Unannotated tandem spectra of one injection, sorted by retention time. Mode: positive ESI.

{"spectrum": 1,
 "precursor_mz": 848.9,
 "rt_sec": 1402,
 "msms": {"91.5": 100.0, "107.3": 3.8, "121.2": 4.3, "157.0": 7.2, "158.9": 26.3, "176.0": 3.0, "226.7": 75.9, "288.9": 3.5, "294.8": 14.6, "363.1": 30.0, "431.7": 36.7, "846.8": 3.9}}

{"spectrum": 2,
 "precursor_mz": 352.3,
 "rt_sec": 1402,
 "msms": {"81.5": 13.9, "81.6": 100.0, "91.5": 14.0, "94.5": 7.5, "108.4": 5.9, "122.3": 6.5, "135.2": 3.9, "136.2": 8.3, "150.1": 8.2, "165.1": 24.4, "166.1": 3.8, "193.9": 53.1, "194.9": 5.6, "198.9": 4.2}}

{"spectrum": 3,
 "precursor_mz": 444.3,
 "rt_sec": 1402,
 "msms": {"107.4": 6.9, "122.3": 12.0, "135.2": 7.3, "170.9": 9.9, "183.0": 8.6, "197.9": 10.3, "205.9": 9.6, "247.0": 6.7, "248.9": 7.1, "295.0": 6.9, "331.1": 6.9, "344.2": 9.4, "444.3": 100.0, "444.4": 7.1}}

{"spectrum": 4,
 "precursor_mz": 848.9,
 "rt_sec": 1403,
 "msms": {"91.5": 100.0, "157.0": 12.5, "159.0": 26.1, "226.7": 91.8, "227.7": 6.5, "294.8": 10.6, "295.8": 3.1, "363.1": 31.7, "431.7": 22.6, "500.6": 8.0, "569.8": 4.6}}

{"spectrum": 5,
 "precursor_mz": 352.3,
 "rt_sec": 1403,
 "msms": {"81.5": 13.5, "81.6": 100.0, "91.5": 28.7, "94.5": 23.2, "109.4": 6.8, "122.3": 9.3, "123.3": 7.0, "150.1": 23.5, "165.1": 18.5, "166.1": 6.5, "191.9": 10.4, "193.9": 40.6, "194.9": 6.9, "209.9": 6.1}}

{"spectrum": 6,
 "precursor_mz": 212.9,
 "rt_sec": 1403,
 "msms": {"118.3": 4.6, "118.3": 5.5, "119.3": 5.5, "143.1": 6.0, "143.2": 6.9, "144.1": 17.5, "144.2": 7.1, "153.1": 4.9, "168.0": 8.4, "169.0": 93.0, "170.0": 57.1, "171.0": 7.3, "197.9": 93.4, "212.9": 100.0}}

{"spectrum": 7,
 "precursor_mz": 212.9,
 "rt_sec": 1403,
 "msms": {"96.5": 1.9, "116.3": 2.5, "129.2": 1.7, "130.2": 2.4, "144.1": 3.0, "144.2": 5.9, "155.1": 5.2, "169.0": 25.9, "170.0": 23.9, "171.0": 6.0, "181.0": 2.2, "197.9": 25.1, "212.9": 1.9, "212.9": 100.0}}

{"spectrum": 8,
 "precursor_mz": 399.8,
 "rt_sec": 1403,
 "msms": {"60.8": 7.4, "81.6": 41.8, "82.6": 7.4, "83.6": 6.6, "101.5": 8.1, "136.2": 9.2, "203.9": 7.9, "226.7": 7.9, "260.9": 10.3, "266.9": 8.3, "367.4": 6.6, "370.1": 7.4, "399.8": 9.8, "399.8": 100.0}}

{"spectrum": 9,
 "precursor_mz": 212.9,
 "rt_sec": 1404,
 "msms": {"89.5": 5.6, "116.3": 5.3, "118.3": 5.8, "128.2": 10.0, "130.2": 4.1, "144.2": 16.2, "144.2": 6.9, "154.1": 4.5, "155.1": 13.0, "168.0": 8.6, "169.0": 45.0, "170.0": 52.6, "197.9": 33.2, "212.9": 100.0}}

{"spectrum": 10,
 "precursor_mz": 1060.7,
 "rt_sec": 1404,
 "msms": {"91.5": 100.0, "157.0": 13.8, "158.9": 67.2, "224.7": 9.2, "226.7": 53.5, "227.7": 10.2, "294.8": 10.1, "315.1": 6.8, "363.1": 26.3, "363.1": 5.4, "431.7": 47.4, "500.6": 30.7, "569.8": 21.7, "708.9": 7.6}}

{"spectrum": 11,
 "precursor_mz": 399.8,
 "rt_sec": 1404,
 "msms": {"71.7": 8.1, "81.6": 31.0, "91.5": 21.9, "94.5": 9.3, "95.5": 6.4, "95.5": 9.1, "129.1": 7.4, "142.2": 9.3, "164.1": 9.3, "197.9": 7.1, "204.8": 9.3, "249.0": 8.6, "399.7": 8.4, "399.8": 100.0}}

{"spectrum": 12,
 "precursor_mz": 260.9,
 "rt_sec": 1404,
 "msms": {"104.4": 19.6, "118.3": 12.6, "120.3": 8.7, "130.2": 7.0, "132.1": 7.6, "143.2": 6.2, "146.1": 8.7, "147.1": 11.2, "159.1": 5.3, "172.0": 5.3, "175.0": 23.5, "193.0": 13.2, "260.9": 100.0, "260.9": 7.0}}

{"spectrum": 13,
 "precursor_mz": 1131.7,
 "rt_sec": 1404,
 "msms": {"91.5": 86.6, "157.0": 23.2, "158.9": 100.0, "176.0": 12.4, "226.7": 77.8, "294.8": 15.2, "363.1": 9.0, "431.7": 34.8, "500.6": 35.6, "567.7": 8.4, "569.8": 43.8, "639.2": 16.8, "708.9": 15.4, "778.8": 12.2}}

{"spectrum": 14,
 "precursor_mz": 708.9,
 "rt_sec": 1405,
 "msms": {"91.5": 50.8, "159.0": 13.8, "226.7": 100.0, "227.7": 5.1, "292.7": 4.1, "294.8": 6.5, "363.1": 9.0, "706.6": 3.2, "708.7": 6.8}}

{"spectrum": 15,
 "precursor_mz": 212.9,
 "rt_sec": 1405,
 "msms": {"92.5": 4.0, "103.4": 3.2, "115.3": 4.4, "128.2": 3.7, "143.1": 4.4, "144.1": 6.1, "144.2": 10.3, "155.1": 12.9, "168.0": 5.5, "169.0": 43.4, "170.0": 35.0, "197.9": 24.8, "198.9": 5.4, "212.9": 100.0}}

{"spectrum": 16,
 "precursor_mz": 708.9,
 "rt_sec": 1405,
 "msms": {"91.5": 60.8, "157.0": 5.7, "158.9": 13.2, "226.7": 100.0, "227.7": 4.9, "292.7": 3.8, "294.8": 3.4, "363.1": 5.7, "708.7": 4.5}}

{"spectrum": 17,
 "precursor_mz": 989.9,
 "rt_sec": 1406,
 "msms": {"55.6": 3.5, "91.5": 100.0, "92.4": 3.8, "156.9": 9.2, "158.9": 46.5, "174.0": 3.5, "226.7": 25.3, "227.7": 6.9, "363.1": 12.8, "431.7": 20.2, "498.6": 4.9, "500.6": 13.4, "569.8": 5.0, "639.2": 3.8}}

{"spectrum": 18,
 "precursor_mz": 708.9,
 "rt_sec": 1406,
 "msms": {"91.5": 58.9, "156.9": 4.1, "158.9": 15.5, "226.7": 100.0, "227.7": 4.3, "294.8": 6.9, "363.1": 8.3, "706.6": 3.5, "708.7": 9.5}}

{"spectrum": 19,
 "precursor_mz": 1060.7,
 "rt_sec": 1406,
 "msms": {"59.8": 5.0, "91.5": 100.0, "157.1": 4.1, "158.9": 6.0, "159.0": 40.5, "174.9": 4.2, "226.7": 37.1, "265.7": 5.1, "294.8": 8.0, "363.1": 14.4, "431.7": 24.5, "500.6": 17.6, "569.8": 18.1, "639.2": 6.3}}

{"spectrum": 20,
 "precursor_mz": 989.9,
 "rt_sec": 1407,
 "msms": {"91.5": 3.8, "159.0": 17.7, "226.7": 100.0, "228.7": 3.5, "363.1": 11.5, "431.7": 4.6, "500.6": 3.5, "569.8": 7.6, "639.2": 6.7, "640.2": 4.9, "708.9": 19.6, "778.8": 4.0, "848.9": 4.0, "919.3": 4.4}}

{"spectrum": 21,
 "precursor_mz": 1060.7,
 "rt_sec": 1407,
 "msms": {"59.8": 5.2, "91.5": 100.0, "156.9": 8.8, "159.0": 47.9, "162.0": 10.7, "224.7": 5.4, "226.7": 29.1, "363.1": 15.5, "429.7": 7.3, "431.7": 23.4, "433.7": 8.0, "500.6": 9.0, "569.8": 13.8, "639.2": 5.7}}

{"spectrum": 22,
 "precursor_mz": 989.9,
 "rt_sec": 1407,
 "msms": {"69.7": 5.5, "91.5": 100.0, "156.9": 13.7, "159.0": 40.8, "226.7": 55.5, "294.8": 7.6, "306.0": 5.0, "363.1": 44.0, "431.7": 47.4, "499.6": 4.6, "500.6": 17.6, "569.8": 6.6, "639.2": 8.8, "919.3": 5.3}}

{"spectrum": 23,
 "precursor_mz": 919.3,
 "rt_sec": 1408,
 "msms": {"81.5": 4.9, "91.5": 100.0, "157.0": 17.2, "159.0": 24.2, "174.0": 10.0, "226.7": 54.2, "292.7": 5.7, "294.8": 10.9, "363.1": 43.4, "429.7": 5.2, "431.7": 22.4, "498.6": 5.6, "569.8": 6.5, "919.1": 8.9}}

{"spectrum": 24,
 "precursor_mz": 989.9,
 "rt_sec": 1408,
 "msms": {"91.5": 100.0, "157.0": 9.6, "158.9": 52.7, "174.0": 5.1, "226.7": 66.0, "227.7": 5.3, "228.7": 5.4, "294.7": 12.2, "363.1": 35.6, "431.7": 30.8, "498.6": 6.1, "500.6": 7.3, "639.2": 5.3, "778.8": 5.3}}

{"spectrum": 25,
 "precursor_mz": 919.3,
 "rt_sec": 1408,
 "msms": {"91.5": 17.9, "158.9": 24.1, "174.0": 4.6, "226.7": 100.0, "227.7": 9.5, "294.8": 5.0, "363.1": 12.5, "431.7": 13.7, "500.6": 16.5, "569.8": 14.8, "639.2": 22.1, "708.9": 17.3, "778.8": 10.0, "919.1": 6.7}}

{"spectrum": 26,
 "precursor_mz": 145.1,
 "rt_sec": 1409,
 "msms": {"63.7": 54.0, "104.3": 11.6, "122.2": 22.2, "132.1": 100.0}}

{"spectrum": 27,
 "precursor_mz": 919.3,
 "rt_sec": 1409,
 "msms": {"57.8": 5.0, "81.6": 5.3, "91.5": 100.0, "157.0": 11.4, "158.9": 20.9, "199.9": 5.4, "221.8": 4.1, "226.7": 45.6, "294.8": 7.1, "363.1": 30.5, "364.1": 6.9, "431.7": 33.9, "432.7": 5.0, "919.6": 6.1}}

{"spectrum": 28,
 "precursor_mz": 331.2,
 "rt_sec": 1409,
 "msms": {"59.8": 13.8, "99.4": 17.8, "109.4": 8.3, "157.1": 10.3, "158.1": 21.6, "184.0": 8.3, "201.9": 6.5, "244.9": 8.8, "284.9": 8.5, "299.0": 7.8, "301.0": 7.3, "315.1": 6.5, "331.1": 10.1, "331.2": 100.0}}

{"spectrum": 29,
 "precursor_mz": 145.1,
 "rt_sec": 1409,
 "msms": {"63.7": 70.0, "104.3": 12.4, "122.2": 30.5, "132.1": 100.0}}

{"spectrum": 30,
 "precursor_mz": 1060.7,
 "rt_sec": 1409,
 "msms": {"91.5": 100.0, "157.0": 18.0, "158.9": 65.4, "226.7": 53.6, "294.8": 9.5, "363.1": 15.9, "431.7": 25.6, "498.6": 6.4, "500.6": 19.0, "567.7": 12.7, "569.8": 33.6, "639.2": 15.1, "708.9": 6.2, "778.8": 6.5}}

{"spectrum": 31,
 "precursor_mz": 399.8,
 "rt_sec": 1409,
 "msms": {"73.7": 5.0, "81.6": 25.8, "94.5": 7.4, "105.4": 6.4, "108.4": 5.9, "137.2": 7.5, "173.0": 4.0, "180.0": 5.3, "190.9": 3.2, "194.0": 3.5, "284.8": 4.6, "370.1": 5.8, "399.6": 3.2, "399.8": 100.0}}

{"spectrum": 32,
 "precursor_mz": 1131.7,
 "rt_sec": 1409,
 "msms": {"91.5": 10.8, "159.0": 16.6, "226.7": 100.0, "363.1": 89.4, "431.7": 48.4, "500.6": 12.6, "639.2": 19.5, "708.9": 33.8, "778.8": 24.8, "848.9": 51.1, "919.3": 33.8, "954.5": 20.1, "989.9": 31.6, "1060.7": 15.0}}

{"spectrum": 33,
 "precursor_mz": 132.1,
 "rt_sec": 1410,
 "msms": {"56.8": 5.0, "59.8": 11.7, "63.7": 100.0, "65.6": 57.5, "65.7": 6.2, "77.6": 3.1, "118.3": 3.2}}

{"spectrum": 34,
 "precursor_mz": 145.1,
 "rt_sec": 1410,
 "msms": {"63.7": 100.0, "104.3": 12.9, "122.2": 26.0, "132.1": 83.1}}

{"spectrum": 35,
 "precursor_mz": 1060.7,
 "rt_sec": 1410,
 "msms": {"91.5": 100.0, "157.0": 16.6, "158.9": 70.0, "162.0": 7.7, "224.7": 7.2, "226.7": 42.1, "294.8": 6.9, "363.1": 21.1, "431.7": 50.8, "498.6": 6.6, "500.6": 9.6, "569.8": 19.9, "570.8": 7.0, "639.2": 13.3}}

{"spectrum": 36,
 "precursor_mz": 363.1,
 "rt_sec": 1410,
 "msms": {"91.5": 100.0, "159.0": 43.0, "226.7": 12.6}}

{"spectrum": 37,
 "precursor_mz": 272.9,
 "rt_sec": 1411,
 "msms": {"59.8": 17.4, "92.5": 14.5, "105.3": 10.5, "121.3": 14.9, "145.2": 10.9, "147.1": 8.3, "174.0": 10.5, "184.0": 12.0, "185.9": 13.4, "214.9": 10.5, "226.8": 6.9, "254.9": 8.0, "272.9": 13.8, "272.9": 100.0}}

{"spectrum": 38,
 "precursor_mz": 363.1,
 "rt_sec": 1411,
 "msms": {"91.5": 100.0, "159.0": 32.1, "226.7": 16.5}}

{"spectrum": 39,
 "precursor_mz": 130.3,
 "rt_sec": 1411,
 "msms": {"46.9": 41.4, "59.8": 6.9, "60.8": 9.2, "63.7": 7.3, "84.6": 4.4, "86.6": 7.3, "88.6": 100.0, "89.6": 3.2, "90.5": 4.6, "130.3": 25.0}}

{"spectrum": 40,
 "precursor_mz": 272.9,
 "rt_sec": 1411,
 "msms": {"85.6": 9.1, "111.4": 3.9, "130.2": 9.4, "158.0": 6.5, "172.0": 5.2, "178.0": 11.2, "183.0": 7.6, "187.9": 7.3, "272.9": 100.0, "273.0": 6.2}}

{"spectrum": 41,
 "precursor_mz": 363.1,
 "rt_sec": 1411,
 "msms": {"91.5": 100.0, "159.0": 38.3, "226.7": 12.9}}

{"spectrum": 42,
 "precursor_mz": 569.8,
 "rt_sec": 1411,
 "msms": {"91.5": 49.0, "101.5": 4.2, "159.0": 32.9, "226.7": 100.0, "227.7": 4.2, "294.8": 3.1}}

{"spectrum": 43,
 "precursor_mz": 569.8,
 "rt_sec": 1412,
 "msms": {"91.5": 46.8, "159.0": 31.2, "226.7": 100.0, "569.4": 3.3}}

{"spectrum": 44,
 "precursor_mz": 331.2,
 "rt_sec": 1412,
 "msms": {"93.5": 9.9, "156.1": 8.8, "157.1": 16.4, "158.1": 5.0, "193.9": 5.6, "285.9": 7.5, "291.9": 7.5, "299.0": 5.6, "300.0": 11.9, "301.0": 5.4, "301.0": 5.8, "302.0": 8.6, "315.1": 6.5, "331.2": 100.0}}

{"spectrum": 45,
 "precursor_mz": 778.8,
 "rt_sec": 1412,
 "msms": {"91.5": 51.4, "159.0": 11.2, "226.7": 100.0, "227.7": 4.3, "292.7": 3.7, "294.8": 5.6, "363.1": 12.6, "431.7": 6.3, "778.7": 3.9}}

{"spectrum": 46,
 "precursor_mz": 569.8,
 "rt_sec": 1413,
 "msms": {"91.5": 54.1, "158.9": 23.5, "226.7": 100.0, "227.7": 4.8, "569.4": 7.6}}

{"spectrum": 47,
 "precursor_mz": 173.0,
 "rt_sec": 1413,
 "msms": {"55.8": 3.1, "57.8": 3.1, "67.7": 3.3, "77.6": 11.2, "78.6": 3.7, "97.5": 3.3, "105.4": 6.8, "106.4": 2.6, "117.3": 6.3, "118.3": 4.7, "130.2": 3.8, "131.2": 4.7, "144.1": 2.7, "173.0": 100.0}}

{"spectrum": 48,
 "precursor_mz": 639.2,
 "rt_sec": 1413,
 "msms": {"91.5": 45.9, "158.9": 18.9, "226.7": 100.0, "227.7": 3.7, "241.9": 3.1, "294.8": 4.6, "363.1": 3.4, "638.9": 9.7}}

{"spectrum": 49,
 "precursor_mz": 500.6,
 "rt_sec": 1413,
 "msms": {"91.5": 75.4, "92.4": 3.2, "159.0": 77.1, "226.7": 100.0, "227.7": 4.6}}

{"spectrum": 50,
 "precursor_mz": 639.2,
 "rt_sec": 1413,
 "msms": {"91.5": 32.8, "158.9": 13.3, "226.7": 100.0, "292.7": 3.3, "294.8": 3.5, "638.9": 3.4}}

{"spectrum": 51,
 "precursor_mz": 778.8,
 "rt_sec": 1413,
 "msms": {"57.8": 3.4, "91.5": 78.4, "157.0": 3.6, "158.9": 10.9, "178.9": 5.7, "226.7": 100.0, "292.7": 3.0, "294.8": 6.6, "363.1": 23.1, "431.7": 7.9, "778.7": 4.5}}

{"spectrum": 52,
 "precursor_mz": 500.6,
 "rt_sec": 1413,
 "msms": {"91.5": 97.4, "157.0": 4.3, "158.9": 79.9, "159.9": 3.1, "226.7": 100.0, "227.7": 3.5}}

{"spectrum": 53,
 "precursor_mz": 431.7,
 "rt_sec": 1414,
 "msms": {"91.5": 91.9, "92.4": 3.2, "101.5": 12.4, "158.9": 100.0, "159.9": 4.3, "226.7": 62.6, "430.1": 8.9}}

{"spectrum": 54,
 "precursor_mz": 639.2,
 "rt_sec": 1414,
 "msms": {"91.5": 51.7, "158.9": 15.3, "226.7": 100.0, "294.8": 3.5, "363.1": 3.5, "638.9": 6.2}}

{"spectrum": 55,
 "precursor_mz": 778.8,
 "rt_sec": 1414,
 "msms": {"91.5": 70.2, "157.0": 9.3, "158.9": 15.7, "178.9": 3.1, "226.7": 100.0, "227.7": 3.4, "292.7": 8.1, "294.8": 4.6, "363.1": 15.9, "431.7": 9.4, "778.7": 3.5}}

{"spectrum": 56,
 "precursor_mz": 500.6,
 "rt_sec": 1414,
 "msms": {"91.5": 100.0, "158.9": 71.6, "159.9": 3.7, "209.9": 3.0, "226.7": 94.8, "227.7": 4.6}}

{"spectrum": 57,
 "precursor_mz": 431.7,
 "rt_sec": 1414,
 "msms": {"91.5": 100.0, "101.5": 6.8, "158.9": 82.8, "226.7": 60.4, "430.1": 4.3}}

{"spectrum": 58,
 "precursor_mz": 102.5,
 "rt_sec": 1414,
 "msms": {"46.9": 3.6, "58.8": 12.4, "59.8": 25.3, "60.8": 3.7, "60.8": 4.7, "61.8": 4.5, "63.7": 2.2, "72.7": 7.3, "74.7": 37.5, "102.5": 100.0}}

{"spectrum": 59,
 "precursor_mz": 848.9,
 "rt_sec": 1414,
 "msms": {"91.5": 100.0, "130.2": 4.4, "159.0": 31.1, "226.7": 61.3, "227.7": 5.8, "294.8": 9.8, "363.1": 27.7, "431.7": 18.3, "500.6": 4.4}}

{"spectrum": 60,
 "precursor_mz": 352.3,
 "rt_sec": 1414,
 "msms": {"55.8": 6.9, "81.6": 100.0, "91.5": 18.8, "94.5": 11.0, "95.5": 11.0, "108.4": 11.0, "123.3": 8.8, "136.2": 6.3, "150.1": 12.2, "159.0": 7.6, "165.1": 22.5, "193.9": 42.9, "194.9": 5.9, "209.9": 8.4}}

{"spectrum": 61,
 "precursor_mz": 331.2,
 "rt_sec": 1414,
 "msms": {"69.7": 9.6, "72.7": 9.4, "124.3": 8.2, "143.2": 8.4, "158.1": 18.4, "171.0": 5.9, "193.9": 5.6, "285.9": 7.7, "299.0": 5.6, "301.0": 22.4, "316.1": 6.1, "331.1": 5.6, "331.2": 100.0, "331.3": 9.2}}

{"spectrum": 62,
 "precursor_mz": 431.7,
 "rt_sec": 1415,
 "msms": {"59.8": 3.1, "91.5": 100.0, "101.5": 18.6, "158.9": 87.3, "226.7": 60.4, "430.1": 5.6}}

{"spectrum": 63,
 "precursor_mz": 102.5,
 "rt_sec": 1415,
 "msms": {"58.8": 25.2, "59.8": 31.9, "60.2": 1.5, "60.8": 3.8, "72.7": 3.8, "74.7": 30.0, "102.5": 100.0}}

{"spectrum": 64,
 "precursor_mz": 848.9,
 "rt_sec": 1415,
 "msms": {"91.5": 100.0, "134.2": 3.0, "157.0": 3.3, "159.0": 16.3, "174.0": 3.6, "226.7": 62.7, "227.7": 4.1, "228.7": 3.3, "294.8": 11.2, "363.1": 31.1, "364.1": 3.0, "431.7": 21.1, "500.6": 3.9}}

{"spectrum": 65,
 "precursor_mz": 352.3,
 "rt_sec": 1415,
 "msms": {"81.5": 23.1, "81.6": 100.0, "91.5": 8.1, "94.5": 7.7, "108.4": 7.8, "109.4": 5.5, "137.2": 5.1, "150.1": 17.3, "165.1": 26.8, "174.0": 7.3, "193.9": 42.9, "194.9": 5.9, "209.9": 4.8, "216.7": 9.6}}

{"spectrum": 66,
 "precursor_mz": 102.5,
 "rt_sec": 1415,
 "msms": {"58.8": 14.2, "59.8": 61.9, "60.8": 4.0, "72.7": 9.6, "74.7": 29.7, "102.5": 100.0}}

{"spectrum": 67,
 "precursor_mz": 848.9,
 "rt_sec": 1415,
 "msms": {"91.5": 100.0, "119.3": 5.0, "130.2": 3.8, "157.0": 7.5, "158.9": 24.0, "174.0": 4.3, "224.7": 5.1, "226.7": 91.7, "294.8": 7.1, "363.1": 46.2, "431.7": 29.8, "498.6": 6.2, "500.6": 5.1, "569.8": 4.8}}

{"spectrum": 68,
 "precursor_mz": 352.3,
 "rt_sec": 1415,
 "msms": {"81.5": 10.7, "81.6": 100.0, "91.5": 21.5, "94.5": 34.3, "95.5": 10.8, "108.4": 11.0, "123.3": 4.8, "136.2": 5.7, "150.1": 13.9, "165.1": 15.6, "179.0": 4.6, "191.9": 4.5, "193.9": 58.8, "209.9": 5.2}}

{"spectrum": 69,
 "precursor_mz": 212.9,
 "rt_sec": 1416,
 "msms": {"91.5": 3.6, "102.4": 3.5, "115.3": 6.5, "129.2": 4.2, "141.2": 3.5, "142.2": 3.7, "153.1": 4.4, "168.0": 6.2, "169.0": 61.4, "170.0": 14.5, "171.0": 7.6, "197.9": 22.6, "198.9": 4.6, "212.9": 100.0}}

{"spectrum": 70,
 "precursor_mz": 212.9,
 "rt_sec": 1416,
 "msms": {"72.7": 2.1, "93.5": 2.5, "101.4": 1.7, "118.3": 2.7, "129.2": 3.0, "143.2": 1.9, "144.2": 3.6, "155.1": 3.9, "169.0": 17.4, "170.0": 14.6, "171.0": 3.4, "181.0": 2.3, "197.9": 19.3, "212.9": 100.0}}

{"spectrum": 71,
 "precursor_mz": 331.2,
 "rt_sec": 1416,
 "msms": {"144.7": 8.0, "158.1": 8.0, "165.0": 7.1, "193.9": 8.3, "193.9": 6.7, "218.9": 8.7, "257.9": 14.0, "262.9": 7.6, "301.0": 7.6, "315.1": 6.0, "316.1": 5.7, "331.1": 7.1, "331.2": 100.0, "331.2": 6.4}}

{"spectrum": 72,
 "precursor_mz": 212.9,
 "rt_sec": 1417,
 "msms": {"60.8": 4.5, "93.5": 4.6, "144.1": 6.8, "144.2": 11.8, "145.1": 5.8, "155.1": 16.4, "169.0": 100.0, "170.0": 32.8, "171.0": 11.0, "180.0": 6.5, "182.0": 6.4, "197.9": 36.8, "212.9": 4.9, "212.9": 90.9}}

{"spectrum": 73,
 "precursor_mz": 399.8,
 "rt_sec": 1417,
 "msms": {"69.7": 7.7, "81.6": 8.3, "94.5": 15.1, "101.5": 9.6, "106.4": 10.5, "138.8": 5.9, "144.7": 10.5, "150.1": 11.0, "160.1": 6.8, "184.0": 9.4, "243.9": 5.9, "370.1": 6.4, "399.7": 7.0, "399.8": 100.0}}

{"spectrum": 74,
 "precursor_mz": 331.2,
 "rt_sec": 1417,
 "msms": {"55.8": 6.4, "66.7": 10.4, "77.6": 8.3, "134.2": 10.6, "158.1": 11.9, "159.1": 10.2, "171.0": 4.7, "194.0": 8.3, "260.9": 9.3, "284.0": 4.7, "284.9": 6.6, "285.9": 6.6, "300.0": 10.8, "331.2": 100.0}}

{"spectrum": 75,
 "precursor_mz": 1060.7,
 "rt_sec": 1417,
 "msms": {"57.8": 7.1, "81.5": 6.3, "91.5": 100.0, "157.0": 12.5, "158.9": 80.8, "174.0": 6.5, "226.7": 62.3, "227.7": 9.0, "363.1": 22.9, "431.7": 35.6, "500.6": 29.2, "569.8": 16.6, "639.2": 8.1, "838.5": 6.5}}

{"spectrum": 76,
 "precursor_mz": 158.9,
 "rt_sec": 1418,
 "msms": {"45.9": 7.4, "65.7": 13.0, "91.5": 100.0, "91.5": 5.8, "92.4": 3.1, "92.5": 4.0, "106.4": 5.1, "130.2": 4.2, "132.2": 3.9}}

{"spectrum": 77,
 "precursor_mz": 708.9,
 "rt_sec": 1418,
 "msms": {"91.5": 61.4, "158.9": 15.3, "226.7": 100.0, "227.7": 6.0, "294.8": 3.6, "363.1": 13.1, "431.7": 3.0, "706.6": 5.7, "708.7": 5.4}}

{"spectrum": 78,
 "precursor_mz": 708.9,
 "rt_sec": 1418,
 "msms": {"91.5": 53.8, "158.9": 10.1, "226.7": 100.0, "294.8": 3.1, "363.1": 10.4, "431.7": 3.4, "708.7": 6.8}}

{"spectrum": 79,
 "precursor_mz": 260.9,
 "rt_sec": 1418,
 "msms": {"91.5": 9.5, "128.2": 11.2, "140.2": 8.8, "146.1": 17.2, "147.2": 9.8, "147.2": 5.1, "156.9": 12.5, "167.0": 5.1, "181.0": 7.1, "260.9": 5.7, "260.9": 100.0, "260.9": 8.4}}

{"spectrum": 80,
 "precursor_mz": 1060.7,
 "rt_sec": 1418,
 "msms": {"91.5": 100.0, "157.0": 13.8, "158.9": 66.7, "162.0": 15.1, "164.9": 6.7, "174.0": 9.2, "200.8": 6.5, "226.7": 65.0, "315.1": 8.0, "363.1": 16.8, "431.7": 32.8, "500.6": 45.6, "569.8": 16.8, "639.2": 7.3}}

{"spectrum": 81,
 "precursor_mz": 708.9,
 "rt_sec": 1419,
 "msms": {"91.5": 55.0, "101.5": 6.7, "157.0": 3.8, "158.9": 17.7, "226.7": 100.0, "294.8": 7.8, "363.1": 11.8, "431.7": 3.0, "708.7": 7.6}}

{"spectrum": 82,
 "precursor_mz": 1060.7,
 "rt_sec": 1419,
 "msms": {"91.5": 100.0, "145.0": 8.8, "157.0": 12.8, "158.9": 13.7, "158.9": 86.3, "204.9": 9.3, "226.7": 38.4, "363.1": 18.9, "364.1": 7.9, "387.6": 7.8, "431.7": 54.4, "500.6": 26.9, "569.8": 20.4, "639.2": 24.0}}

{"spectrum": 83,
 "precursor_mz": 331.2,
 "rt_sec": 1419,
 "msms": {"115.3": 6.5, "123.3": 7.8, "129.2": 6.7, "132.2": 4.7, "145.1": 5.8, "157.1": 4.9, "171.0": 12.0, "173.0": 8.7, "262.9": 5.8, "270.9": 8.5, "284.9": 9.4, "284.9": 5.8, "331.1": 7.6, "331.2": 100.0}}

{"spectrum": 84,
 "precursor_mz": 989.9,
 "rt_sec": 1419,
 "msms": {"91.5": 100.0, "134.2": 4.2, "159.0": 31.2, "162.9": 3.5, "180.0": 3.8, "209.9": 4.1, "226.7": 43.0, "238.7": 3.9, "294.8": 3.7, "363.1": 24.7, "431.7": 24.0, "432.7": 4.0, "500.6": 11.1, "569.8": 3.5}}

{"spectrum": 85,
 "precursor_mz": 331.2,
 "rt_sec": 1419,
 "msms": {"71.7": 7.5, "91.5": 17.0, "109.4": 8.2, "125.3": 10.5, "134.2": 15.2, "158.1": 14.8, "171.0": 11.8, "184.0": 12.0, "190.9": 8.0, "193.9": 10.5, "257.9": 9.1, "272.9": 7.5, "284.9": 12.0, "331.2": 100.0}}

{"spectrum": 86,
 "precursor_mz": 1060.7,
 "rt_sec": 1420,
 "msms": {"91.5": 62.1, "135.1": 11.9, "157.0": 12.6, "158.9": 16.7, "158.9": 100.0, "163.0": 10.1, "224.7": 13.7, "226.7": 95.9, "294.8": 13.1, "363.1": 75.8, "431.7": 79.1, "500.6": 39.2, "569.8": 20.4, "639.2": 17.5}}

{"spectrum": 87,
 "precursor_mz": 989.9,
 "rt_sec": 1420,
 "msms": {"91.5": 100.0, "133.1": 5.1, "155.0": 5.0, "157.0": 12.8, "158.9": 23.5, "208.9": 5.6, "226.7": 43.9, "294.8": 9.9, "363.1": 38.5, "431.7": 27.1, "500.6": 5.5, "569.8": 10.3, "702.3": 5.1, "848.9": 5.9}}

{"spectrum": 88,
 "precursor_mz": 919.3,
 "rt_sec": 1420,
 "msms": {"91.5": 100.0, "101.5": 5.7, "130.2": 4.9, "158.9": 29.2, "174.9": 3.6, "226.7": 57.0, "292.7": 5.4, "294.8": 5.7, "363.1": 25.3, "431.7": 22.1, "500.6": 6.8, "527.1": 3.5, "639.2": 3.4, "884.9": 3.9}}

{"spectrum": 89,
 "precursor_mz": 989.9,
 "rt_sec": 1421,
 "msms": {"57.8": 6.1, "91.5": 100.0, "132.2": 4.6, "159.0": 59.8, "224.7": 7.1, "226.7": 39.4, "236.7": 4.9, "294.8": 5.3, "298.9": 5.9, "363.1": 31.5, "364.1": 8.3, "431.7": 41.4, "498.6": 6.6, "500.6": 13.5}}

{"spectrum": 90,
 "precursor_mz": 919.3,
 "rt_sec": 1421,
 "msms": {"91.5": 45.2, "158.9": 31.4, "226.7": 100.0, "227.7": 12.4, "363.1": 9.3, "431.7": 17.6, "500.6": 19.5, "569.8": 42.8, "639.2": 37.2, "641.2": 6.7, "708.9": 25.9, "778.8": 20.7, "919.1": 16.2, "919.7": 6.0}}

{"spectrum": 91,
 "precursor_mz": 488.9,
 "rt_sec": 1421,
 "msms": {"81.5": 11.5, "81.6": 15.5, "95.5": 8.1, "107.4": 5.6, "138.2": 6.5, "149.1": 5.8, "165.1": 9.5, "170.0": 5.6, "193.9": 21.1, "226.7": 6.4, "290.5": 6.1, "486.9": 5.6, "488.9": 7.1, "488.9": 100.0}}

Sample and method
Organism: Pseudomonas aeruginosa
Acquired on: timsTOF Pro
Preparation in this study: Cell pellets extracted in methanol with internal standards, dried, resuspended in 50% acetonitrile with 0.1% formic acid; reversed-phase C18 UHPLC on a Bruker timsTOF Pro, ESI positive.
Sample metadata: extract: methanol; strain: isolate MHH16050; medium: LB medium; time: grown to OD600 about 2; material: bacterial cell pellet; method: reversed-phase C18 LC-MS, ESI positive, timsTOF Pro
Title: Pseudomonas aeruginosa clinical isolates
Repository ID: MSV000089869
